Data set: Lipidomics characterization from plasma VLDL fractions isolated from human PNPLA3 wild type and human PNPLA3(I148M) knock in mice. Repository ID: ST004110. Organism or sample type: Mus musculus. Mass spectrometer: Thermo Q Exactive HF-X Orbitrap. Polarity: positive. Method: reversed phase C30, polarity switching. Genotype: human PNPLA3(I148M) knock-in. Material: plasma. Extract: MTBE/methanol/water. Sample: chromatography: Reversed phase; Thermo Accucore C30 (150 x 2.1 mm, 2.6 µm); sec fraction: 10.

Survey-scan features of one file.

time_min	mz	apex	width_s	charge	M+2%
2.28	458.8826	1.2e5	158	-	-
2.29	343.3682	1.4e5	12	-	-
2.31	269.2087	2.5e5	11	-	-
2.31	247.2267	1.5e5	10	-	-
2.31	264.2532	1.0e5	13	-	-
2.32	403.2327	2.8e5	11	1	-
2.32	425.2144	2.6e5	11	1	-
2.44	369.3838	1.5e5	12	-	-
2.46	298.2739	1.1e5	44	-	-
2.47	329.2105	1.9e5	10	1	-
2.48	381.3402	1.3e5	31	-	-
2.51	445.4364	2.8e5	10	1	-
2.53	429.4051	1.1e5	11	-	-
2.57	306.2636	2.9e5	10	-	-
2.57	311.2189	2.2e5	10	-	-
2.57	289.2373	2.2e5	10	-	-
2.68	310.2739	1.1e5	11	-	-
2.69	294.2509	1.0e5	9	-	-
2.71	275.2368	1.7e5	11	1	-
2.72	266.2841	1.4e5	13	-	-
2.74	315.2294	3.4e5	11	1	-
2.81	291.2315	1.0e5	11	-	-
2.86	284.3309	2.3e5	9	1	-
2.89	243.0303	9.9e4	198	-	-
2.95	503.4781	2.3e5	9	1	-
2.98	286.3101	3.1e5	9	1	-
2.99	619.4444	2.5e5	19	1	-
3.01	480.1571	1.1e5	13	-	-
3.05	456.8844	1.2e5	158	-	-
3.08	306.2999	1.0e5	37	-	-
3.11	311.2553	1.8e5	67	-	-
3.15	242.2841	1.8e5	8	-	-
3.20	312.3257	2.6e5	8	1	-
3.20	485.4675	9.8e4	11	-	-
3.35	469.3135	3.4e5	12	1	-
3.37	551.3812	3.0e5	9	1	-
3.37	370.3314	1.2e5	47	-	-
3.37	652.4173	1.0e5	12	-	-
3.37	360.3622	9.6e4	13	-	-
3.38	242.2477	1.1e5	10	-	-
3.47	297.2399	2.5e5	11	-	-
3.47	275.2580	1.2e5	12	-	-
3.47	292.2842	1.1e5	9	-	-
3.50	588.4473	1.5e5	9	1	-
3.53	544.4211	3.6e5	8	1	-
3.53	441.9997	1.4e5	228	-	-
3.56	488.2888	9.9e4	15	-	-
3.57	425.2871	2.2e5	29	-	-
3.57	420.3321	2.0e5	71	1	-
3.66	637.3056	1.9e5	12	1	-
3.66	352.2845	1.7e5	10	-	-
3.66	439.3417	1.1e5	10	-	-
3.69	417.2973	1.8e5	8	-	-
3.71	444.2623	1.4e5	12	-	-
4.23	407.2555	1.8e5	10	-	-
4.24	299.2580	1.6e5	12	-	-
4.24	447.2483	1.5e5	9	-	-
4.24	425.2665	1.1e5	12	-	-
4.29	368.4249	1.2e5	33	-	-
4.30	285.2980	3.6e5	180	-	-
4.36	554.1763	3.5e5	18	1	29
4.38	371.1012	2.3e5	17	-	-
4.47	314.3415	3.1e5	8	1	-
4.72	443.3343	2.6e5	5	-	-
4.72	457.2773	2.5e5	4	-	-
4.72	432.2806	2.3e5	4	-	-
4.72	415.3031	2.1e5	4	-	-
4.72	476.3071	1.9e5	4	-	-
4.72	211.1441	1.8e5	6	-	-
4.72	266.2226	1.3e5	22	-	-
4.72	457.3501	1.2e5	12	-	-
4.72	225.1602	1.1e5	12	-	-
4.72	207.1494	1.1e5	12	-	-
4.72	353.3244	9.6e4	192	-	-
4.72	540.4112	9.4e4	61	-	-
4.76	270.3155	1.4e5	8	-	-
5.00	325.2711	2.7e5	10	1	-
5.03	256.0868	3.1e5	4	-	-
5.03	228.0076	2.9e5	4	-	-
5.03	201.0083	2.6e5	6	-	-
5.03	457.2773	2.4e5	4	-	-
5.03	305.1572	1.7e5	4	-	-
5.03	298.2740	1.0e5	15	-	-
5.03	429.3188	1.0e5	21	-	-
5.21	356.9093	1.1e5	106	-	-
5.61	269.2106	1.2e5	16	-	-
5.62	229.1992	3.1e5	14	-	-
5.62	270.2427	2.3e5	12	-	-
5.62	208.1696	1.7e5	12	-	-
5.62	227.2118	1.2e5	12	-	-
5.62	386.3264	1.1e5	15	-	-
5.64	383.4441	2.7e5	80	-	-
5.65	424.2821	1.1e5	11	-	-
5.86	608.4736	9.8e4	5	-	-
5.96	564.4474	9.9e4	8	-	-
6.05	520.4212	1.1e5	8	-	-
6.11	633.1509	1.1e5	13	-	-
6.13	339.2868	3.5e5	9	1	-
6.13	317.3049	9.7e4	7	-	-
6.20	431.3845	2.9e5	14	1	-
6.22	287.2217	1.1e5	10	-	-
6.45	488.3946	1.1e5	13	-	-
6.45	493.3502	1.0e5	12	-	-
6.45	520.3332	1.0e5	322	-	-
6.50	201.0083	1.1e5	23	-	-
6.53	368.4251	1.6e5	33	-	-
6.59	384.3470	3.4e5	122	1	-
6.60	319.2841	1.7e5	79	-	-
6.60	223.0699	1.0e5	26	-	-
6.60	398.3627	1.0e5	51	-	-
6.63	470.3509	1.0e5	47	-	-
6.65	776.5732	1.8e5	42	1	-
6.66	733.5504	1.1e5	58	-	-
6.68	790.5895	2.7e5	83	-	-
6.68	673.5293	1.7e5	193	-	-
6.68	834.6156	1.4e5	69	-	-
6.68	371.1013	1.1e5	15	-	-
6.68	392.3367	1.1e5	57	-	-
6.68	466.3745	1.0e5	45	-	-
6.69	443.1829	1.1e5	44	-	-
6.71	703.5405	2.6e5	65	-	-
6.71	645.4981	1.9e5	257	-	-
6.71	339.3733	1.4e5	103	-	-
6.72	557.4456	2.3e5	75	-	-
6.72	804.6048	1.3e5	67	-	-
6.76	688.5209	3.7e5	270	-	-
6.76	760.5783	2.2e5	87	-	-
6.76	281.1220	1.1e5	29	-	-
6.78	425.3665	1.7e5	89	-	-
6.78	309.1305	9.7e4	85	-	-
6.82	454.2926	3.2e5	30	-	-
6.82	496.3855	1.5e5	69	-	-
6.82	279.1580	1.4e5	131	-	-
6.82	435.3220	1.0e5	20	-	-
6.82	283.1878	9.9e4	100	-	-
6.82	429.3188	9.8e4	54	-	-
6.84	479.3484	2.1e5	20	1	-
6.84	803.5431	1.1e5	6	-	-
6.84	406.3527	1.1e5	57	-	-
6.85	732.5471	2.7e5	266	-	-
6.85	436.3418	2.4e5	15	1	-
6.85	429.2401	1.8e5	19	-	-
6.85	448.3376	1.3e5	43	-	-
6.85	313.1619	9.8e4	38	-	-
6.87	716.5519	3.1e5	206	-	-
6.87	513.4195	2.4e5	48	-	-
6.87	717.6124	2.0e5	64	-	-
6.87	747.5663	1.9e5	68	-	-
6.87	791.5925	1.2e5	59	-	-
6.87	529.3253	1.2e5	18	-	-
6.87	528.4378	1.1e5	60	-	-
6.87	616.4904	1.1e5	45	-	-
6.87	307.0314	1.1e5	13	-	-
6.88	378.3211	9.6e4	38	-	-
6.91	629.5029	2.6e5	67	-	-
6.91	717.5559	1.5e5	62	-	-
6.91	407.3339	1.3e5	134	-	-
6.91	421.3520	1.1e5	65	-	-
6.91	255.2178	1.0e5	30	-	-
6.91	310.2351	9.6e4	7	-	-
6.93	453.3981	2.1e5	97	-	-
6.93	740.5778	1.9e5	43	-	-
6.93	369.2976	1.4e5	95	-	-
6.93	419.3153	1.1e5	20	-	-
6.93	258.1561	1.1e5	208	-	-
6.93	211.0925	1.1e5	48	-	-
6.93	378.3578	9.6e4	21	-	-
6.94	388.3420	1.7e5	7	-	-
6.94	279.1813	1.0e5	123	-	-
6.96	371.3153	3.2e5	7	-	-
6.96	689.5247	1.5e5	50	-	-
6.96	229.1046	1.2e5	40	-	-
6.96	216.1456	9.8e4	31	-	-
6.97	327.2016	1.2e5	90	-	-
6.98	457.3500	9.7e4	11	-	-
7.03	230.1394	9.5e4	34	-	-
7.06	204.1342	1.1e5	12	-	-
7.09	540.4108	9.7e4	103	-	-
7.10	256.0868	1.2e5	57	-	-
7.10	572.4640	1.1e5	60	-	-
7.12	309.2277	1.1e5	149	-	-
7.13	207.0852	1.1e5	16	-	-
7.15	327.1776	1.2e5	65	-	-
7.16	409.3714	1.5e5	84	-	-
7.23	280.0965	1.2e5	5	-	-
7.23	392.3733	1.2e5	6	-	-
7.25	440.3850	1.0e5	48	-	-
7.25	450.3789	9.5e4	59	-	-
7.25	748.6836	9.4e4	19	-	-
7.26	497.4243	2.4e5	193	-	-
7.26	740.7002	1.3e5	42	-	-
7.26	333.1525	9.5e4	40	-	-
7.28	759.6731	1.9e5	46	-	-
7.28	716.6302	1.9e5	42	-	-
7.28	213.1710	1.0e5	40	-	-
7.29	256.2270	1.2e5	118	-	-
7.29	294.9387	1.2e5	57	-	-
7.29	290.2839	1.0e5	6	-	-
7.31	875.7562	1.4e5	44	-	-
7.31	726.6926	1.4e5	41	-	-
7.32	787.6678	1.1e5	9	-	-
7.34	541.4508	2.7e5	195	-	-
7.34	762.6925	1.1e5	20	-	-
7.34	224.9210	1.0e5	78	-	-
7.35	760.6663	2.4e5	48	-	-
7.35	353.3027	1.9e5	6	-	-
7.35	786.6858	1.2e5	78	-	-
7.35	227.1005	1.0e5	22	-	-
7.37	679.6354	3.0e5	41	1	-
7.37	707.1693	1.8e5	8	1	-
7.37	726.6112	1.7e5	37	-	-
7.37	386.3263	1.1e5	78	-	-
7.37	876.7602	9.5e4	4	-	-
7.38	406.3290	3.7e5	123	-	-
7.38	725.6877	3.1e5	39	-	-
7.38	761.6928	2.7e5	34	-	-
7.38	684.6126	2.1e5	43	-	-
7.38	666.6013	1.9e5	29	-	-
7.38	719.6081	1.1e5	13	-	-
7.38	770.7178	1.0e5	57	-	-
7.43	769.7144	1.8e5	41	-	-
7.43	391.3417	9.5e4	8	-	-
7.44	207.0854	1.1e5	11	-	-
7.46	309.2034	9.5e4	100	-	-
7.49	266.1727	1.7e5	126	-	-
7.49	220.9345	1.4e5	33	-	-
7.53	720.6529	1.2e5	40	-	-
7.56	747.6831	2.8e5	40	-	-
7.57	437.3608	2.0e5	153	-	-
7.57	478.4104	1.1e5	116	-	-
7.57	701.6908	1.0e5	34	-	-
7.57	309.1673	9.9e4	130	-	-
7.57	791.5922	9.8e4	38	-	-
7.57	313.1166	9.8e4	10	-	-
7.60	665.5972	3.2e5	27	-	-
7.60	726.6908	1.2e5	13	-	-
7.63	787.6677	1.0e5	19	-	-
7.63	762.6936	9.5e4	20	-	-
7.63	229.1046	9.5e4	36	-	-
7.68	291.2722	9.7e4	49	-	-
7.69	470.4205	2.8e5	17	1	-
7.69	684.6604	1.3e5	19	-	-
7.69	404.3313	1.3e5	136	-	-
7.69	740.7002	1.0e5	27	-	-
7.69	271.1764	1.0e5	17	-	-
7.69	297.2032	9.9e4	42	-	-
7.69	464.3947	9.7e4	4	-	-
7.69	345.1883	9.4e4	96	-	-
7.71	722.5889	3.2e5	55	-	-
7.71	420.3681	2.0e5	90	-	-
7.71	227.2117	1.1e5	87	-	-
7.72	760.6970	1.2e5	16	-	-
7.74	492.4028	2.1e5	15	-	-
7.76	337.2345	1.0e5	103	-	-
7.78	231.1348	1.0e5	5	-	-
7.78	256.1540	1.0e5	112	-	-
7.82	211.0924	9.9e4	50	-	-
7.85	266.1385	1.3e5	84	-	-
7.91	220.9345	9.5e4	46	-	-
7.93	286.2375	9.9e4	44	-	-
7.96	279.1064	1.0e5	100	-	-
7.99	307.0314	1.1e5	65	-	-
8.00	293.1721	1.0e5	27	-	-
8.02	283.1876	1.1e5	50	-	-
8.03	227.1006	1.0e5	23	-	-
8.07	487.3607	1.5e5	92	-	-
8.07	429.3187	1.4e5	34	-	-
8.07	280.0967	1.2e5	15	-	-
8.09	242.0348	3.8e5	4	-	-
8.09	256.0867	2.5e5	4	-	-
8.09	423.3448	2.2e5	62	-	-
8.09	224.0116	1.2e5	5	-	-
8.13	552.1967	9.5e4	8	-	-
8.15	441.2977	1.6e5	88	-	-
8.19	266.1473	1.0e5	51	-	-
8.24	542.4265	1.0e5	62	-	-
8.27	312.3257	2.1e5	7	-	-
8.28	675.6766	9.8e4	65	-	-
8.33	370.3315	1.0e5	58	-	-
8.33	280.0966	1.0e5	9	-	-
8.34	339.3732	1.0e5	27	-	-
8.35	361.3270	1.1e5	89	-	-
8.37	419.3151	1.4e5	93	-	-
8.40	751.6330	2.4e5	28	1	-
8.40	223.0699	1.7e5	13	-	-
8.40	230.1751	1.1e5	175	-	-
8.43	216.1594	1.2e5	197	-	-
8.46	277.0692	1.2e5	331	-	-
8.47	211.0924	1.1e5	25	-	-
8.47	204.1342	1.1e5	25	-	-
8.52	709.6819	1.5e5	66	-	-
8.52	710.6854	1.1e5	20	-	-
8.52	673.5294	1.0e5	95	-	-
8.52	685.6228	9.8e4	12	-	-
8.52	323.1457	9.5e4	96	-	-
8.53	419.3418	9.7e4	8	-	-
8.59	781.1880	1.4e5	6	1	-
8.72	215.1754	1.2e5	211	-	-
8.75	211.0925	9.5e4	24	-	-
8.78	381.3403	1.0e5	49	-	-
8.83	293.2697	1.0e5	40	-	-
8.87	271.1764	1.0e5	20	-	-
8.87	378.3206	9.8e4	10	-	-
8.87	409.3715	9.5e4	24	-	-
8.89	209.1648	1.1e5	250	-	-
9.00	348.0581	1.0e5	97	-	-
9.02	220.9346	1.2e5	18	-	-
9.14	320.0357	1.2e5	148	-	-
9.14	496.3849	9.6e4	82	-	-
9.18	256.0868	1.6e5	33	-	-
9.21	239.0800	9.6e4	52	-	-
9.24	211.1692	9.4e4	32	-	-
9.27	256.1540	9.7e4	48	-	-
9.28	333.1525	9.6e4	37	-	-
9.33	431.3847	9.5e4	61	-	-
9.34	240.1452	1.6e5	417	-	-
9.37	240.1898	1.0e5	30	-	-
9.43	295.2127	9.8e4	15	-	-
9.45	516.4263	1.9e5	7	-	-
9.45	512.5040	1.6e5	62	-	-
9.48	567.4918	1.1e5	80	-	-
9.52	241.1294	1.5e5	190	-	-
9.52	228.1456	1.1e5	230	-	-
9.56	429.3187	1.0e5	43	-	-
9.58	322.2527	1.6e5	65	-	-
9.58	626.2160	1.0e5	22	-	-
9.58	211.1440	1.0e5	99	-	-
9.58	487.3606	9.5e4	26	-	-
9.64	370.3315	9.5e4	17	-	-
9.65	447.3451	1.6e5	45	-	-
9.65	313.1166	1.0e5	99	-	-
9.67	211.0926	9.5e4	53	-	-
9.68	786.6324	2.2e5	9	1	-
9.68	404.3313	1.2e5	37	-	-
9.68	265.1773	1.0e5	12	-	-
9.76	546.4886	1.3e5	81	-	-
9.76	320.0358	1.2e5	23	-	-
9.76	227.1006	9.6e4	33	-	-
9.80	295.2128	1.3e5	30	-	-
9.82	409.3717	1.0e5	60	-	-
9.85	855.2064	1.1e5	4	-	-
9.85	673.5295	1.1e5	133	-	-
9.89	769.6087	1.5e5	10	-	-
9.89	215.2200	1.1e5	180	-	-
9.90	512.3012	1.1e5	55	-	-
10.02	204.1343	9.7e4	89	-	-
10.04	220.9346	1.1e5	104	-	-
10.07	266.1475	1.2e5	132	-	-
10.11	786.6323	2.6e5	8	1	-
10.14	327.2016	9.8e4	88	-	-
10.16	685.6234	1.1e5	40	-	-
10.21	639.5825	2.1e5	29	1	-
10.21	746.6612	2.1e5	38	-	-
10.21	432.2382	1.0e5	119	-	-
10.21	253.1776	9.5e4	19	-	-
10.23	287.1826	1.0e5	29	-	-
10.23	235.1914	1.0e5	23	-	-
10.24	356.2853	9.4e4	22	-	-
10.26	725.6884	1.0e5	31	-	-
10.26	716.6380	9.7e4	33	-	-
10.27	265.2022	1.3e5	231	-	-
10.30	249.1464	1.0e5	41	-	-
10.30	268.1021	9.8e4	156	-	-
10.32	674.6202	3.8e5	39	1	-
10.32	695.5493	9.5e4	29	-	-
10.32	224.9203	9.5e4	22	-	-
10.33	256.0869	1.0e5	12	-	-
10.35	340.3322	1.0e5	46	-	-
10.41	381.3403	1.1e5	72	-	-
10.48	293.2087	9.5e4	183	-	-
10.49	681.5824	1.7e5	35	-	-
10.49	512.3011	1.1e5	9	-	-
10.49	528.4992	1.0e5	41	-	-
10.55	333.1526	9.7e4	29	-	-
10.58	531.4084	1.6e5	19	-	-
10.64	332.3310	9.7e4	8	-	-
10.67	549.4817	9.9e4	46	-	-
10.67	370.3317	9.5e4	27	-	-
10.72	321.2036	1.0e5	9	-	-
10.73	705.5910	3.5e5	32	1	-
10.73	329.1932	1.8e5	276	-	-
10.73	258.1561	1.2e5	231	-	-
10.73	241.0696	1.1e5	115	-	-
10.77	320.0358	1.1e5	75	-	-
10.77	210.0855	1.0e5	16	-	-
10.77	262.2376	9.5e4	16	-	-
10.79	771.6726	1.1e5	26	-	-
10.79	235.1914	1.0e5	14	-	-
10.80	476.3066	1.2e5	194	-	-
10.82	663.6404	1.7e5	34	-	-
10.82	338.2173	1.2e5	247	-	-
10.83	307.0314	1.0e5	166	-	-
10.83	277.2019	9.9e4	32	-	-
10.85	665.5985	1.4e5	126	-	-
10.85	874.5575	1.2e5	8	-	-
10.85	378.3208	1.0e5	25	-	-
10.86	207.1492	1.0e5	23	-	-
10.89	240.1705	9.4e4	19	-	-
10.95	536.1656	1.2e5	11	-	-
10.97	297.1670	1.3e5	225	-	-
